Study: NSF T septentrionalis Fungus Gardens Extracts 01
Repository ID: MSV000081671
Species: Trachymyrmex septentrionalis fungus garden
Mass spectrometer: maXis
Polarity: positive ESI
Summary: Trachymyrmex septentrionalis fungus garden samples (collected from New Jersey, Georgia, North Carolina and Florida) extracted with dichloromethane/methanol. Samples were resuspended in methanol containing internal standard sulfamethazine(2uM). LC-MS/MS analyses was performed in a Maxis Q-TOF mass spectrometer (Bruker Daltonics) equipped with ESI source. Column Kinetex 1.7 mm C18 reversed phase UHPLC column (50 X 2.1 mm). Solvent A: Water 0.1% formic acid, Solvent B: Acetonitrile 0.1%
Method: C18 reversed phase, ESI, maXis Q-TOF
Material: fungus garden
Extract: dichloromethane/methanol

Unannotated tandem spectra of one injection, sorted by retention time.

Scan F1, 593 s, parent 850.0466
TALL (over 40%)	808.0008
MEDIUM (10 to 40%)	809.0106, 847.6220
SHORT (up to 10%)	179.0623, 181.0606, 193.1079, 203.1089, 254.2151, 262.2287, 267.1847, 291.1554, 320.2173, 342.0409, 353.1960, 387.1411, 507.3145, 535.1979, 539.3314, 634.5847, 648.6503, 663.4614, 810.0030

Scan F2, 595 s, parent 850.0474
TALL (over 40%)	808.0019
MEDIUM (10 to 40%)	809.0089, 809.9986, 847.6185
SHORT (up to 10%)	235.2256, 261.1632, 265.2666, 281.1613, 356.0702, 359.0191, 417.0828, 499.0372, 533.2670, 593.3616, 594.4610, 619.3843, 676.9779, 799.5710, 809.1401, 829.8279, 846.6223, 847.5477

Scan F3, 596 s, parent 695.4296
TALL (over 40%)	695.4296
SHORT (up to 10%)	222.0781, 251.0907, 276.1226, 297.1450, 305.1876, 312.3461, 322.0986, 322.1410, 331.3129, 405.3694, 410.2569, 423.3128, 455.0208, 539.3887, 564.2889, 599.4967, 638.4845, 643.5469, 652.5242, 683.6287, 692.6079

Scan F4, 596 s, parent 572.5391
TALL (over 40%)	572.5408
MEDIUM (10 to 40%)	203.1013, 333.1585, 383.1438, 384.1528, 439.1967, 440.2021, 452.4887, 453.4809, 460.1672, 460.2714, 495.2632, 519.4192, 554.4524, 557.3657
SHORT (up to 10%)	320.1540, 365.3297, 366.2429, 393.3451, 497.2664, 553.4781, 569.4599

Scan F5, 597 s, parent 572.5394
TALL (over 40%)	572.5331
MEDIUM (10 to 40%)	168.0135, 201.0876, 263.2846, 301.2337, 383.1288, 397.0375, 398.3364, 409.1166, 415.3090, 417.4462, 452.4933, 453.9403, 570.3099
SHORT (up to 10%)	300.1117, 330.1331, 379.2936, 421.2052, 457.2597, 540.4683, 553.4684, 570.4777

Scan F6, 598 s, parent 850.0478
TALL (over 40%)	808.0013
MEDIUM (10 to 40%)	808.9886, 810.0071, 847.6424
SHORT (up to 10%)	221.1880, 286.0042, 287.1253, 367.1767, 393.1820, 423.2549, 469.3424, 560.3848, 563.4138, 597.4957, 679.4528, 722.6271, 783.5892, 791.5567, 809.3543, 845.6075, 846.5516, 847.5519

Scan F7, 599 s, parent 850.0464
TALL (over 40%)	808.0015
MEDIUM (10 to 40%)	809.0098
SHORT (up to 10%)	246.9799, 253.0814, 287.0124, 291.2627, 300.1609, 355.0727, 415.1885, 449.2943, 490.4312, 530.3586, 620.4186, 679.5074, 701.5031, 722.6148, 763.4523, 808.1477, 810.0220, 846.5670, 847.5437, 847.5959

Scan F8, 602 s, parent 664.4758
TALL (over 40%)	552.3509, 664.4818
MEDIUM (10 to 40%)	217.0931, 259.2398, 262.1440, 306.1328, 307.1309, 390.2643, 405.3441, 439.1960, 484.4049, 492.3257, 553.3557, 661.4490
SHORT (up to 10%)	226.1116, 234.1422, 336.2043, 381.2039, 385.3074, 480.3739, 569.4248, 584.5348

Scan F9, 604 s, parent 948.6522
TALL (over 40%)	237.0777, 429.1938, 485.2544, 541.3148, 542.3192, 577.2617, 595.2521
MEDIUM (10 to 40%)	222.0764, 226.1220, 239.0937, 364.1654, 392.1926, 410.1961, 417.1987, 559.4246, 589.2426, 596.2759, 597.3753, 653.2322, 711.2718, 887.5870, 888.5931

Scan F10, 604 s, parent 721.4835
TALL (over 40%)	285.0960, 719.4744, 721.4935
MEDIUM (10 to 40%)	179.0306, 239.0538, 239.0870, 240.0567, 249.0767, 250.0896, 265.0663, 267.0861, 607.3848, 609.3574, 661.4680
SHORT (up to 10%)	211.2057, 279.2344, 341.1684, 368.1612, 455.2197, 468.3681, 599.5181, 610.3668

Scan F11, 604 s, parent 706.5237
TALL (over 40%)	594.4018, 706.5188
MEDIUM (10 to 40%)	283.2896, 464.2621, 482.2735, 563.4912, 576.3906, 595.3944
SHORT (up to 10%)	202.0922, 217.1041, 277.2182, 284.2851, 296.2471, 326.1600, 334.1129, 338.1387, 363.2099, 399.3201, 486.3312, 550.4182, 684.6297, 704.4642

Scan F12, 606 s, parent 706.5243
TALL (over 40%)	594.3974, 706.5281
MEDIUM (10 to 40%)	223.1317, 264.2669, 306.1312, 352.1339, 482.2646, 483.2846, 595.4014, 704.4806
SHORT (up to 10%)	177.0860, 211.1529, 247.1717, 267.2554, 293.1490, 324.1520, 357.0715, 373.0865, 497.4658, 548.3967, 666.6213, 703.5032

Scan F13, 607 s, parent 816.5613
TALL (over 40%)	816.5573
MEDIUM (10 to 40%)	283.1143, 293.1752, 757.5379, 814.5444, 815.0453
SHORT (up to 10%)	281.1185, 285.1184, 290.1809, 294.1712, 325.1312, 345.1124, 380.1577, 400.7627, 528.3261, 644.4012, 755.5332, 756.5333, 760.5054, 788.4651, 813.6993, 814.6408

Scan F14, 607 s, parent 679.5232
TALL (over 40%)	353.2039, 391.2592, 465.3328, 595.4711
MEDIUM (10 to 40%)	177.0860, 183.0948, 279.1354, 280.1423, 297.1454, 310.2079, 335.1999, 336.2023, 390.1454, 409.2849, 410.2702, 466.3403, 483.3368, 521.3895, 567.3937, 596.4731, 660.6396, 679.5252

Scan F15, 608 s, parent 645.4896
TALL (over 40%)	177.0874, 193.1198, 265.1762, 337.2345
MEDIUM (10 to 40%)	178.0808, 188.1060, 209.1520, 226.1265, 245.1145, 281.2096, 286.1442, 304.1581, 309.2035, 332.2171, 360.2185, 378.2262, 378.3223, 379.2210, 397.2905, 406.2314, 433.3099, 469.3495

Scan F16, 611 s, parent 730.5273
TALL (over 40%)	730.5207
MEDIUM (10 to 40%)	195.1022, 728.4967
SHORT (up to 10%)	169.0729, 185.1311, 197.0052, 229.0712, 239.0847, 244.1359, 255.0885, 257.1021, 258.0989, 271.1767, 279.0956, 279.2056, 281.1010, 295.1158, 299.1128, 335.9702, 337.1508, 351.2341, 589.5219

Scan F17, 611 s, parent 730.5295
TALL (over 40%)	730.5211
MEDIUM (10 to 40%)	239.0894, 728.4938
SHORT (up to 10%)	193.0847, 195.0999, 200.0870, 221.0804, 224.1006, 228.0872, 237.0743, 240.0938, 257.1055, 279.0872, 282.1100, 322.2020, 336.1393, 418.2427, 454.3333, 470.3345, 485.3636, 618.3911, 726.5550

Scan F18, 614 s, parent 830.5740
TALL (over 40%)	830.5767
MEDIUM (10 to 40%)	334.1594, 770.5529, 771.5541, 828.5530
SHORT (up to 10%)	221.1741, 232.1163, 279.1362, 295.1125, 335.1661, 342.1888, 350.1639, 502.1627, 573.3467, 650.5942, 651.5638, 658.4239, 668.5935, 718.4583, 772.5630, 828.0477, 828.6157

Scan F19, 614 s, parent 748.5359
TALL (over 40%)	748.5328
MEDIUM (10 to 40%)	195.0042, 207.1718, 317.0375, 317.2075, 397.3914, 406.3018, 534.9715, 666.5328, 688.5082, 689.5193, 744.5678
SHORT (up to 10%)	179.1047, 229.2108, 233.1726, 293.2112, 332.1597, 381.3558, 392.2345, 447.2531, 574.4355, 632.4869

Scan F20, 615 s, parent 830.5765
TALL (over 40%)	830.5730
MEDIUM (10 to 40%)	334.1612, 718.4499, 828.5605
SHORT (up to 10%)	261.1494, 288.1570, 294.2448, 295.1237, 307.1782, 314.1349, 335.1693, 352.1735, 353.1821, 353.2021, 409.2605, 427.3571, 591.5157, 768.5361, 770.5526, 771.5538, 827.5824, 828.6205

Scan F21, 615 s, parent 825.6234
TALL (over 40%)	334.1647, 480.3316
MEDIUM (10 to 40%)	335.1656, 340.2119, 350.1909, 352.1750, 481.3352, 498.3393
SHORT (up to 10%)	247.0987, 283.1138, 295.1148, 306.1730, 322.1988, 350.1522, 351.1628, 386.2170, 409.3507, 452.3315, 464.3023, 611.4673, 823.5392, 823.5898

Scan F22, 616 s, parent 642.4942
TALL (over 40%)	211.0593, 229.0722
MEDIUM (10 to 40%)	175.0383, 193.0485, 296.1854, 323.1852, 341.1931
SHORT (up to 10%)	176.0438, 177.1689, 209.1151, 212.0608, 240.0531, 273.1425, 287.1992, 314.1969, 321.2025, 326.2061, 411.3577, 429.3008, 609.4305, 640.3913, 640.6306

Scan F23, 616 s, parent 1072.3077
TALL (over 40%)	355.0681, 429.0904
MEDIUM (10 to 40%)	281.0525, 285.0103, 299.0609, 300.0617, 356.0669, 357.0658, 359.0266, 360.0261, 371.1025, 372.1002, 430.0858, 431.0950, 445.1310, 901.7379
SHORT (up to 10%)	301.0603, 341.0243, 373.0792, 373.1033, 446.1171, 904.5669

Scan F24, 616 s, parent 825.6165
TALL (over 40%)	334.1633, 352.1780, 480.3325
MEDIUM (10 to 40%)	260.1616, 270.1444, 288.1602, 295.1129, 306.1699, 316.1551, 332.1431, 333.1458, 335.1672, 350.1600, 350.1994, 351.2022, 368.2038, 409.3451, 428.3599, 481.3342, 498.3397, 610.4819, 823.5701

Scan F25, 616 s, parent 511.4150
TALL (over 40%)	511.4181
MEDIUM (10 to 40%)	203.1952, 233.1885, 261.2275, 287.2328, 305.2144, 364.8130, 423.3604, 425.1581
SHORT (up to 10%)	171.1160, 175.1461, 178.1596, 189.1654, 203.1701, 217.1686, 228.2351, 235.2040, 281.8580, 285.2165, 327.2591, 433.3072, 444.3575

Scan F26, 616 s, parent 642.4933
TALL (over 40%)	202.0740, 211.0637, 213.0749, 268.1906, 296.1893, 314.1941, 398.3260
MEDIUM (10 to 40%)	179.0687, 183.0663, 184.0672, 194.0555, 212.0660, 229.0693, 237.1921, 297.1953, 323.1857, 352.2477, 395.3571, 426.3409, 427.3258, 444.3281, 573.4872

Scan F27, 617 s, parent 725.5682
TALL (over 40%)	294.1320
MEDIUM (10 to 40%)	203.1145, 218.1557, 220.1366, 222.1474, 223.1015, 237.0755, 239.0594, 248.1282, 250.1430, 266.1364, 295.1362, 308.1457, 312.1357, 336.1436, 723.4854
SHORT (up to 10%)	207.1511, 221.2259, 251.1620, 305.2924, 334.1356, 387.3833

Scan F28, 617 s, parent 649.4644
TALL (over 40%)	649.4651
MEDIUM (10 to 40%)	537.3414, 647.4485
SHORT (up to 10%)	181.0830, 195.0702, 205.1908, 211.0607, 213.0768, 214.0734, 215.0791, 217.1996, 221.1927, 229.0654, 263.1299, 325.0607, 350.1615, 478.3324, 479.4510, 535.3297, 538.3407, 589.4485, 591.3798

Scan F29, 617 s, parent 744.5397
TALL (over 40%)	744.5427
MEDIUM (10 to 40%)	742.5212
SHORT (up to 10%)	253.1055, 259.0885, 277.1684, 290.1342, 299.0589, 308.1475, 310.1750, 318.2140, 350.1804, 409.1754, 461.0179, 469.3277, 502.5131, 571.5020, 573.4399, 630.3896, 632.4257, 672.4593, 684.5144, 704.9832

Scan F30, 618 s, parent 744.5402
TALL (over 40%)	744.5389
MEDIUM (10 to 40%)	742.5275
SHORT (up to 10%)	205.0808, 207.1001, 223.0996, 239.0532, 241.0910, 251.0955, 261.1517, 269.0979, 280.1600, 290.1366, 305.2249, 308.1494, 313.2071, 327.3460, 381.2271, 460.2562, 546.5252, 579.4331, 632.4120, 741.7014

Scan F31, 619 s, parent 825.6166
TALL (over 40%)	334.1627, 352.1766
MEDIUM (10 to 40%)	288.1564, 306.1701, 316.1526, 335.1680
SHORT (up to 10%)	242.1525, 260.1651, 332.1461, 350.1586, 352.2369, 353.1747, 409.3493, 427.3551, 465.2985, 473.2986, 529.3705, 554.0122, 569.4307, 570.4321, 718.4401, 825.6114

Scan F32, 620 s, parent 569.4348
TALL (over 40%)	363.2703, 569.4400
MEDIUM (10 to 40%)	177.0864, 189.1695, 210.0916, 219.1740, 220.1829, 251.1454, 282.2784, 307.2063, 308.2096, 311.3140, 364.2677, 513.3824, 514.3847
SHORT (up to 10%)	190.1062, 227.0402, 236.1187, 269.2292, 276.2728, 310.3171, 527.2040

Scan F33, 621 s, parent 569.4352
TALL (over 40%)	307.2019, 363.2730, 569.4352
MEDIUM (10 to 40%)	203.1430, 220.1811, 223.1690, 232.9968, 241.1938, 251.1472, 273.1213, 283.2854, 299.3040, 308.2085, 310.3065, 311.3122, 312.3120, 364.2732, 428.9544, 485.3824, 511.3731, 513.3794, 514.3831

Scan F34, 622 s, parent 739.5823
TALL (over 40%)	308.1492
MEDIUM (10 to 40%)	262.1443, 290.1371, 306.1321, 309.1512
SHORT (up to 10%)	207.1402, 234.1487, 244.1299, 245.1358, 246.1137, 251.0952, 257.1846, 263.1458, 278.1368, 280.1513, 281.1561, 288.1239, 291.1381, 307.1354, 599.5055, 630.4018, 737.4856

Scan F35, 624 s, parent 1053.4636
TALL (over 40%)	607.2518, 885.5544, 886.5683
MEDIUM (10 to 40%)	547.2380, 548.2393, 608.2556, 884.5443, 887.5580
SHORT (up to 10%)	239.0963, 286.0137, 355.0742, 367.0915, 579.2494, 606.2474, 609.2665, 629.2224, 629.2596, 630.2375, 857.5605, 888.5533, 907.5268, 1048.7157

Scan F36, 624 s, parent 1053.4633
TALL (over 40%)	547.2346, 607.2527, 885.5502, 886.5549
MEDIUM (10 to 40%)	355.0723, 579.2603, 606.2437, 608.2562, 609.2565, 887.5613, 888.5557
SHORT (up to 10%)	239.0936, 299.0637, 361.0389, 459.2224, 488.2263, 491.2289, 548.2362, 553.2186, 575.2435, 629.2346, 857.5609

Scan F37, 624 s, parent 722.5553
TALL (over 40%)	308.1490
MEDIUM (10 to 40%)	212.1370, 217.0937, 220.0596, 244.1349, 262.1443, 263.1339, 280.1495, 290.1442, 294.1240, 309.1532, 321.1172, 322.2134, 324.1405, 340.2159, 467.3179, 470.3477, 720.5007, 720.7175
SHORT (up to 10%)	183.1142, 242.1200, 243.1175

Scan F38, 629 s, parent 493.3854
TALL (over 40%)	381.2632, 493.3853
MEDIUM (10 to 40%)	269.1364, 382.2627
SHORT (up to 10%)	184.8887, 191.1790, 205.1942, 245.9716, 267.7927, 381.3550, 383.2634, 476.1699, 490.2975

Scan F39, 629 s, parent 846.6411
TALL (over 40%)	808.0015, 846.6420
MEDIUM (10 to 40%)	217.1124, 271.2387, 281.0484, 299.0664, 341.0326, 355.0687, 356.0692, 359.0298, 389.2685, 395.1663, 429.0863, 761.5989, 762.6176, 783.5947, 784.5864, 808.9941, 843.6050, 844.6144
SHORT (up to 10%)	299.1222, 493.4647

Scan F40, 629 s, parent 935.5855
TALL (over 40%)	503.2453, 657.2874, 933.5590, 935.5841
MEDIUM (10 to 40%)	577.5325, 587.2266, 603.5285, 617.5569, 639.2748, 640.2736, 655.2708, 656.2740, 658.2735, 659.2836, 661.2598, 871.6268, 899.5187, 903.5493, 916.5469, 917.5389, 931.5541, 932.6912

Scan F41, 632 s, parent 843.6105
TALL (over 40%)	843.6030
MEDIUM (10 to 40%)	325.1731, 339.1075, 356.0674, 379.1686, 425.3395, 447.4142, 498.3344, 546.1957, 649.4789, 658.5219, 679.6005, 761.5966, 762.6033, 783.5878, 784.5856, 841.6118
SHORT (up to 10%)	412.2371, 447.3562, 541.4032, 664.5700, 840.5513

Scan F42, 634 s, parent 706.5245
TALL (over 40%)	706.5241
MEDIUM (10 to 40%)	550.4305, 594.3979, 703.5727, 704.6138
SHORT (up to 10%)	243.0470, 265.1251, 265.1741, 267.2130, 301.0731, 344.1836, 380.2248, 392.2746, 436.2686, 437.2796, 536.4529, 548.3929, 551.4058, 569.3238, 604.4408, 703.5487, 704.5750

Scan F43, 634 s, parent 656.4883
TALL (over 40%)	656.4951
MEDIUM (10 to 40%)	175.0749, 179.0233, 189.1322, 191.0611, 192.1320, 251.0887, 262.1089, 264.1281, 265.1229, 282.1402, 284.1411, 319.2242, 331.1389, 332.1369, 339.2613, 377.2801, 542.1753, 544.3459, 546.3721, 552.3226, 602.5284

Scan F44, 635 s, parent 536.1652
TALL (over 40%)	281.0503, 299.0605
MEDIUM (10 to 40%)	282.2874, 283.0439, 300.0609, 326.9658, 344.9733, 345.9722, 355.0695, 359.0231, 415.0375, 416.0340
SHORT (up to 10%)	195.1745, 225.0416, 239.0966, 282.0484, 283.2801, 301.0689, 341.0105, 360.0300, 361.0342, 417.0371

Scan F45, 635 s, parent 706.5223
TALL (over 40%)	265.1772, 337.2375, 706.5208
MEDIUM (10 to 40%)	177.0880, 193.1166, 241.1846, 251.2328, 283.0515, 310.1372, 338.2366, 345.2658, 353.2648, 436.2831, 448.3440, 482.2746, 548.4059, 550.4128, 551.4055, 594.4001, 649.4839, 703.5598
SHORT (up to 10%)	643.3172

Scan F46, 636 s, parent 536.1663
TALL (over 40%)	299.0618
MEDIUM (10 to 40%)	239.0982, 281.0514, 282.2831, 283.0490, 300.0642, 326.9634, 344.9790, 359.0262, 415.0393
SHORT (up to 10%)	221.0910, 223.0607, 225.0367, 244.1717, 283.2652, 299.0227, 346.9956, 363.9846, 374.0884, 416.0376, 417.0891, 492.5686

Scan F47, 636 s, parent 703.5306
TALL (over 40%)	177.0892, 265.1786
MEDIUM (10 to 40%)	193.1189, 281.2062, 291.2169, 337.2313, 377.2150, 389.9627, 391.2839, 425.3224, 497.3706, 500.4738, 594.4056
SHORT (up to 10%)	211.0942, 265.2105, 301.1516, 386.1447, 448.3324, 479.3864, 528.3157, 549.8430, 659.5271

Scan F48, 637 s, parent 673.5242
TALL (over 40%)	177.0885, 265.1763, 337.2338
MEDIUM (10 to 40%)	193.1194, 194.1235, 338.2353, 425.3251, 497.3754, 673.5334
SHORT (up to 10%)	178.0897, 187.1397, 193.2237, 249.1494, 281.2277, 353.2666, 415.3847, 426.3260, 443.3223, 498.3880, 498.5304, 562.4172, 630.3672

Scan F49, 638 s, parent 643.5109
TALL (over 40%)	177.0891, 193.1191, 337.2361, 497.3796
MEDIUM (10 to 40%)	178.0888, 194.1250, 249.1472, 265.1768, 338.2367, 353.2621, 498.3804
SHORT (up to 10%)	177.1448, 195.0752, 200.1500, 209.1516, 257.1058, 285.2397, 355.2461, 420.9809, 553.4495, 639.3554, 641.3464

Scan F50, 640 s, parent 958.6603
TALL (over 40%)	958.6553
MEDIUM (10 to 40%)	407.1861, 956.6511
SHORT (up to 10%)	337.1013, 338.0858, 353.1148, 367.1757, 378.1933, 393.1648, 406.1883, 423.1868, 452.3642, 463.2590, 552.5015, 578.5260, 623.2466, 830.5720, 898.6332, 899.6732, 901.7173, 902.7288, 956.6974

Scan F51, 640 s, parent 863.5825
TALL (over 40%)	863.5821
MEDIUM (10 to 40%)	311.1107, 312.1108, 504.2476, 803.5562, 861.5716
SHORT (up to 10%)	293.1115, 309.1339, 312.3013, 313.1241, 321.2018, 342.0163, 356.1814, 385.1830, 411.3561, 503.2386, 519.2894, 617.4580, 662.5489, 751.4754, 802.5735, 804.5753

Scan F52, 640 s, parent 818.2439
TALL (over 40%)	534.9725, 711.1611, 712.1526
MEDIUM (10 to 40%)	281.0583, 489.0561, 490.0565, 535.9790, 536.9815, 549.0222, 550.0461, 551.0173, 552.0743, 567.4144, 593.0755, 608.9998, 623.0357, 625.0454, 626.0460, 640.0935, 755.1702, 815.6190, 816.5696

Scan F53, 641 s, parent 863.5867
TALL (over 40%)	863.5853
MEDIUM (10 to 40%)	803.5652, 804.5775, 861.5733
SHORT (up to 10%)	197.0778, 279.2327, 294.1070, 294.1707, 311.1022, 325.2122, 391.2825, 425.1806, 495.3318, 583.4610, 608.5056, 634.3783, 645.4835, 688.5485, 752.4438, 803.6234, 859.6332, 860.6298

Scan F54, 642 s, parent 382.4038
TALL (over 40%)	382.4090
MEDIUM (10 to 40%)	380.2047
SHORT (up to 10%)	185.0087, 215.1835, 228.2393, 294.2232, 327.3403, 363.2521

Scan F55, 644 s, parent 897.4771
TALL (over 40%)	563.2267, 619.2884, 675.3588
MEDIUM (10 to 40%)	415.1777, 564.2307, 620.2904, 676.3503, 731.4095
SHORT (up to 10%)	271.1707, 356.0801, 457.1879, 471.2289, 472.2305, 565.2332, 617.4997, 621.2998, 676.5777, 711.2715, 712.2776, 732.4305, 768.3502, 823.4077

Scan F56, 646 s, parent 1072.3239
TALL (over 40%)	355.0684, 356.0700, 371.1016
MEDIUM (10 to 40%)	225.0601, 281.0535, 299.0604, 300.0608, 341.0129, 357.0697, 358.0661, 359.0434, 360.0290, 361.0237, 372.1037, 373.0860, 429.0899, 430.0874, 431.0846, 445.1186, 446.1198
SHORT (up to 10%)	297.0814, 415.0387

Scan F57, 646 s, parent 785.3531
TALL (over 40%)	563.2281
MEDIUM (10 to 40%)	219.1753, 225.1040, 231.1041, 285.0075, 309.2826, 310.2820, 319.1296, 331.2000, 475.0130, 563.2738, 564.2181, 619.2904, 712.2706, 740.9511, 752.5518, 783.1824
SHORT (up to 10%)	219.1008, 392.2511, 413.3309, 729.5286, 782.7629

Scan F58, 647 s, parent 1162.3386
TALL (over 40%)	237.0805, 299.0615, 355.0709, 359.0285, 371.1017, 429.0857, 430.0898
MEDIUM (10 to 40%)	223.0622, 238.0797, 281.0550, 300.0623, 301.0562, 356.0742, 357.0718, 361.0276, 372.1045, 373.1047, 432.0830, 445.1188, 447.1122, 503.1147, 504.1003

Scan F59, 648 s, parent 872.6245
TALL (over 40%)	872.6221
MEDIUM (10 to 40%)	812.6066, 870.6115
SHORT (up to 10%)	205.1044, 223.0683, 290.1728, 316.0995, 325.1230, 335.1563, 360.1466, 362.1548, 363.1593, 374.1974, 380.1671, 433.3118, 436.2663, 462.2303, 595.1989, 595.2628, 702.4193, 760.4950, 813.5906

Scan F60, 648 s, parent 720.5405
TALL (over 40%)	720.5375
MEDIUM (10 to 40%)	278.1349, 496.3101, 548.4119, 564.4301, 608.4080, 609.4141, 660.5264
SHORT (up to 10%)	173.0793, 203.1853, 211.0618, 257.2180, 307.1448, 333.1302, 373.1958, 397.0401, 436.2639, 471.4008, 551.3236, 607.3735, 668.3774, 680.5327
